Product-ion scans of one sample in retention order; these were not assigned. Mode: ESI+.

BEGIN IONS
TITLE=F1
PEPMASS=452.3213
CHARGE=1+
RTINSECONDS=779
81.0040 127
89.0240 562
95.1070 205
111.0850 175
119.1100 443
133.0321 234
135.0111 132
141.9861 143
145.1710 594
155.0660 397
157.0901 160
163.1761 999
173.0890 125
182.0610 245
197.1971 311
217.1680 126
239.1580 116
285.1050 181
303.1400 206
317.0051 545
379.2431 130
392.1250 191
416.2711 158
421.9501 234
422.3450 184
423.1640 258
434.0780 203
434.9110 169
END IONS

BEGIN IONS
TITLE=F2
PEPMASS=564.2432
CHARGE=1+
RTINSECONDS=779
80.8740 30
82.9560 34
91.0371 52
104.9801 96
106.0680 113
111.0711 40
118.0270 107
119.0730 999
120.1111 97
133.0420 208
134.1080 172
135.0020 63
146.9471 40
184.1480 41
267.1280 42
284.1171 31
288.7640 33
292.9610 56
293.2830 76
294.1420 128
361.8150 37
406.2150 30
430.2280 36
547.2360 57
END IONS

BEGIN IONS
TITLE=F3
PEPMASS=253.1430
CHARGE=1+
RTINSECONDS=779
56.9980 964
67.0070 272
69.0100 533
70.9711 161
80.9800 507
83.0341 371
85.0370 209
95.1300 999
97.0650 377
99.0331 693
107.0960 178
109.0840 597
110.9831 171
121.0540 258
123.0720 312
135.0721 295
137.0921 206
141.0470 570
150.9940 207
155.0590 194
174.9990 184
179.1110 339
193.1400 270
197.1450 722
207.0891 183
211.0791 308
217.2601 164
235.1540 447
END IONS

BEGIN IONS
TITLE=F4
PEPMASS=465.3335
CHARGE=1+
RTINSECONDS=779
72.9361 33
82.9860 32
91.0030 29
102.0700 25
123.0610 41
135.0321 24
141.1191 86
142.0431 30
148.9551 47
151.0271 28
166.9550 35
171.0420 30
202.2161 42
293.8960 28
297.1641 33
343.9170 38
360.0270 49
360.8591 66
361.2180 32
362.0620 171
367.2721 30
379.1530 28
405.0781 50
429.2941 39
431.9450 111
447.2410 83
448.2320 24
465.3351 999
END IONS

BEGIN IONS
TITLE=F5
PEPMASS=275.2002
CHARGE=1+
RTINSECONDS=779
54.9830 42
57.0460 83
81.0560 60
85.1080 80
94.9620 40
101.0460 33
105.0011 999
107.0471 66
123.1010 31
135.0490 41
144.9261 64
147.1911 53
159.0140 34
163.0281 42
173.1020 36
175.1021 80
191.0830 42
197.0251 530
199.0681 46
201.1051 50
215.1520 46
219.1321 80
246.9980 63
257.0110 114
END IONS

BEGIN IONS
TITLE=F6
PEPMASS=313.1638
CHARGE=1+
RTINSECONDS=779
90.9731 999
99.0161 101
149.0070 462
END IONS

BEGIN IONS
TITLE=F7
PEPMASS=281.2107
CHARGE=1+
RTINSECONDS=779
54.8960 99
56.9730 294
69.0270 390
70.9810 64
72.9970 214
80.9821 151
85.0440 253
91.1011 250
95.0260 180
97.1121 64
99.0680 79
105.0190 74
107.1240 548
109.0731 79
111.0561 158
113.0420 59
119.1140 82
121.1411 58
123.1441 125
129.1490 80
132.9810 999
135.0430 773
151.0700 116
196.9600 68
225.0810 146
263.0691 141
264.9471 174
266.9460 274
END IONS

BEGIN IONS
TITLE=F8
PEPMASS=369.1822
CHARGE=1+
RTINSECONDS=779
73.0770 77
83.0750 69
91.0780 59
149.0580 996
167.0340 867
225.1100 95
281.0680 188
283.0370 57
295.1581 34
298.9870 999
313.0600 110
327.1220 446
351.0911 31
END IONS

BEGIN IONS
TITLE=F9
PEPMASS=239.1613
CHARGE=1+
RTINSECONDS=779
54.9680 227
56.9480 302
57.9870 169
58.9570 144
66.8850 96
67.9360 121
69.0010 270
71.9451 108
72.9211 125
83.1110 224
88.1021 206
91.0760 669
92.0921 165
98.9380 127
106.8721 145
110.0180 189
123.1310 143
123.9990 172
129.8721 127
135.9630 156
154.0710 136
158.0750 301
184.1460 230
194.1071 113
195.9070 99
197.0031 98
222.0680 999
224.9530 145
END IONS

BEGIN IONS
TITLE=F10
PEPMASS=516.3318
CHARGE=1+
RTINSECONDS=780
85.0981 71
102.0971 999
119.0900 350
123.0620 33
135.0851 74
281.1380 32
415.0030 31
516.3360 223
END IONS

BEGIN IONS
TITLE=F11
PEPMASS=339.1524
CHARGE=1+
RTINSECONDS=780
54.9291 79
56.9590 123
68.9311 57
80.9950 69
82.9481 55
85.0060 66
88.0321 94
97.0780 94
129.0780 56
133.0270 229
164.9561 80
175.1650 73
180.0500 200
202.9981 64
205.0590 189
216.1530 48
219.1930 58
221.0641 408
265.0961 75
278.8810 71
280.9010 46
281.3410 59
283.1910 165
293.0121 84
298.2330 63
303.1171 89
304.2520 72
321.1490 999
END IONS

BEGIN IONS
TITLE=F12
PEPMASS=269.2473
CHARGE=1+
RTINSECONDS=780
54.9101 342
55.9511 59
56.9631 61
68.9950 63
71.0700 73
81.0020 72
82.0490 44
83.0871 60
84.9741 31
88.0701 43
91.0731 40
97.0300 34
99.0701 999
100.0701 621
109.0690 58
119.0530 68
158.0710 49
209.9411 35
END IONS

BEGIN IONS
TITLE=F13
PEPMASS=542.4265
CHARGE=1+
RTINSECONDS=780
56.9731 142
71.0721 161
85.0171 126
86.9490 150
88.9810 421
101.0550 144
102.0961 210
114.1321 113
127.0111 172
133.0640 999
151.1060 213
177.1730 309
184.0740 107
207.2100 128
216.0801 356
239.2510 246
261.2140 94
283.0590 235
293.9960 101
327.0660 369
327.3900 340
328.2291 301
367.3351 92
401.0940 136
471.4261 219
483.1200 104
524.6520 89
525.3240 96
END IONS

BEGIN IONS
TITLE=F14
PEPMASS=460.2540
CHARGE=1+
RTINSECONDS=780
72.9740 106
91.0610 94
102.0760 93
119.1190 999
120.0061 102
123.0570 142
134.9940 226
149.0590 275
150.0781 106
159.1740 67
167.0090 169
168.0430 126
216.1290 337
221.0371 141
221.9850 194
225.0880 444
225.8230 205
226.1450 108
239.0330 167
240.0450 191
245.8720 128
246.1960 129
282.0660 107
296.1501 68
299.1640 108
300.0770 247
360.0680 110
442.3100 87
END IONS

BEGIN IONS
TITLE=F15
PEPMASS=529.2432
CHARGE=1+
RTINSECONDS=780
115.0750 47
116.1241 71
119.1080 999
120.0900 488
369.1610 44
END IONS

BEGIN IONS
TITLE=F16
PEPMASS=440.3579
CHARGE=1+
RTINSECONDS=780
56.9891 103
58.9090 97
71.0340 171
83.0400 78
85.0270 151
89.0181 365
97.0670 56
99.1190 49
101.0211 68
119.1190 391
120.0560 208
121.0680 59
133.0990 321
148.8631 58
152.9960 50
163.8530 70
175.1250 57
184.1710 999
229.1610 53
266.2941 44
299.1490 291
317.8720 54
368.3900 50
368.9890 47
404.0211 92
405.1410 67
422.1630 117
423.2951 166
END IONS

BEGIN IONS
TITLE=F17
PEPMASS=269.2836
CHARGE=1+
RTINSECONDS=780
54.9421 318
56.9781 49
68.9881 69
80.9960 62
95.0490 44
99.0520 999
109.1040 60
121.1441 33
123.1120 53
END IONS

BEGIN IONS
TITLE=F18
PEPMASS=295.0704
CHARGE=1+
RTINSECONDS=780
56.9301 133
72.9840 219
85.0220 50
91.0451 241
95.0250 61
123.0080 35
133.0650 131
137.0450 54
149.0261 42
161.1080 34
165.0800 43
179.0341 37
193.0160 35
216.9680 55
221.1170 61
222.1800 49
225.0461 999
227.0450 191
249.0990 38
277.1971 76
END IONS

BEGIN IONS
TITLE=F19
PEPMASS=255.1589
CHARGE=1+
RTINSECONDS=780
54.9370 146
56.9350 390
67.0670 89
68.9851 277
70.9590 143
81.0910 202
83.0270 199
85.0891 86
93.0690 91
95.0630 234
97.0200 215
109.0031 174
114.0680 104
120.9871 174
123.1321 150
135.0840 154
137.1041 146
142.0770 179
143.1380 100
149.1121 183
157.0660 318
171.0690 87
181.0081 113
185.1100 158
195.1120 449
199.0760 999
213.0600 219
237.0900 216
END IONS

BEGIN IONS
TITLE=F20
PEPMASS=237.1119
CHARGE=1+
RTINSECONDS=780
56.9530 999
59.0190 611
68.9311 521
83.0811 730
91.0141 383
93.0971 389
95.0940 668
105.0200 440
106.9740 714
109.0780 611
110.9440 497
121.0391 639
124.9870 583
132.9870 706
137.1621 695
149.0930 578
151.0340 397
152.9950 612
158.9270 485
161.0840 861
177.1200 393
179.1071 395
181.1920 525
190.9910 518
194.9521 630
201.0081 381
209.0650 793
219.2251 841
END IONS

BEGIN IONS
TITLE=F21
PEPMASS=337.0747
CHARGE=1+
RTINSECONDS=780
56.9530 142
59.0050 97
66.9500 108
69.0051 180
81.0710 382
84.1130 312
85.0480 103
86.9610 95
98.9921 107
100.8680 251
101.9161 216
120.0541 100
121.0200 95
123.1080 563
134.1020 104
135.0010 91
143.0020 999
144.9670 206
158.9890 187
184.0741 296
202.2070 930
215.0321 116
216.0531 235
232.8070 102
284.9411 123
296.1660 107
303.2130 129
321.3450 144
END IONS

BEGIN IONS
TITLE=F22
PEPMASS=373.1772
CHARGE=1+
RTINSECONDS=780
73.0210 738
75.0601 119
80.9830 119
83.0221 165
91.0220 697
93.0490 146
99.0130 117
101.0440 222
110.9780 356
111.9840 135
112.9600 108
129.0510 128
148.9830 116
151.1800 193
169.0751 211
174.9660 580
231.0390 136
271.0630 112
284.9781 572
285.9370 199
287.0001 999
291.0410 112
300.9791 194
316.9300 492
317.2970 596
327.2250 110
355.0550 495
357.0040 626
END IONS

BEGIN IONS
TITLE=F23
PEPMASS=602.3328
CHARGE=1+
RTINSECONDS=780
71.0940 64
73.9601 84
80.9880 75
83.0551 85
89.0640 217
97.0611 85
110.9971 238
119.1120 784
123.0800 134
124.9970 60
133.0110 148
141.9400 106
188.9600 89
201.9690 122
241.2450 119
293.3470 68
317.1140 166
322.1320 95
327.0091 64
369.4501 63
459.4920 63
468.2031 999
482.1380 65
492.8420 61
527.2371 66
567.6640 68
570.1260 83
584.3470 102
END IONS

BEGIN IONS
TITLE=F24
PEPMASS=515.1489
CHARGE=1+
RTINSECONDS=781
88.9890 131
100.0640 999
101.0700 250
102.0891 101
119.1181 684
120.0051 131
120.9840 336
129.1440 88
133.0421 175
170.1961 108
225.0551 171
240.8621 116
248.9890 93
283.1060 84
299.0161 92
317.1291 197
327.2551 111
329.1730 207
357.1701 85
378.3021 102
399.3271 133
421.1740 427
433.1700 84
439.0330 141
453.1930 121
456.9550 85
468.9840 151
497.2480 213
END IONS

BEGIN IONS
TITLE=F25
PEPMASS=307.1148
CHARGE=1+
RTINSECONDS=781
57.0110 142
58.9790 233
81.1111 138
83.0411 101
84.9840 125
95.0510 79
97.0941 100
98.9601 97
107.0940 100
109.1340 360
111.0820 116
120.9940 999
123.0950 266
133.0350 133
134.1300 150
135.0860 117
137.0510 109
149.0611 195
161.0390 88
163.1100 191
164.9370 253
197.1440 94
213.1220 342
247.1560 153
249.1490 77
261.2170 97
271.1030 91
289.1930 324
END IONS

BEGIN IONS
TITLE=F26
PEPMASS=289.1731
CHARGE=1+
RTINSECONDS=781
54.9790 238
56.9890 370
68.9781 235
81.0650 365
85.1031 550
95.0290 425
99.0411 945
109.0761 490
119.0660 226
121.0041 999
123.0121 353
133.1580 334
135.0860 399
137.0370 297
148.1190 488
149.0510 245
160.9910 213
163.1700 204
165.0110 205
166.0830 420
173.0271 311
187.2311 279
213.0680 215
226.9051 229
229.0290 740
243.2621 312
247.0101 203
271.1200 621
END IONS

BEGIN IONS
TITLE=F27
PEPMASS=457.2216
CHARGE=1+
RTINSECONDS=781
119.1080 999
120.1581 208
127.1340 87
135.0610 48
181.0820 33
203.1340 39
441.1950 90
END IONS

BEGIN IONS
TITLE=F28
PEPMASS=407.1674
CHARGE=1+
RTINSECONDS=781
56.9980 22
97.1080 23
109.1320 20
122.9670 18
133.0601 46
136.9310 20
150.9581 20
166.9170 18
174.9580 25
184.0921 20
191.1091 19
195.1080 25
202.0880 45
203.0290 143
207.1580 18
208.9651 41
213.0671 22
243.1560 48
273.0880 18
277.0521 26
309.3100 18
329.0600 22
347.1380 82
349.0481 22
351.2891 37
361.2320 27
389.2610 122
407.1690 999
END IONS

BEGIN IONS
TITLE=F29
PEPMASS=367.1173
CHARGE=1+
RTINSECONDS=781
56.9420 107
58.9670 163
68.9720 58
80.9600 51
83.0961 69
84.9700 198
94.9610 66
109.0420 92
123.0771 160
137.0530 44
143.0340 45
202.8570 66
203.1680 169
226.0040 502
239.1641 41
243.1190 55
243.9850 999
247.0750 49
262.1550 43
285.2370 53
289.0021 61
293.1950 37
305.2410 44
307.0110 57
310.9970 64
321.0620 66
331.3300 47
349.1341 140
END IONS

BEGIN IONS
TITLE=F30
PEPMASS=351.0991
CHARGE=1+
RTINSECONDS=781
80.9821 150
101.0591 518
102.0831 160
120.9620 124
123.1150 329
133.0150 349
142.9530 169
144.9571 79
171.0420 82
172.0551 151
181.1080 83
184.1790 74
185.1040 67
199.9100 89
202.1351 292
208.9730 92
219.0580 198
227.9990 999
230.9910 96
247.0751 68
253.0891 85
277.2150 108
284.7681 73
287.1481 68
291.1230 147
295.1960 133
333.2570 239
334.7281 105
END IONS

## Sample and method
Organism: Homo sapiens
Acquired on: Orbitrap Eclipse
Method: MS/MS in quadrupole linear ion trap
Material: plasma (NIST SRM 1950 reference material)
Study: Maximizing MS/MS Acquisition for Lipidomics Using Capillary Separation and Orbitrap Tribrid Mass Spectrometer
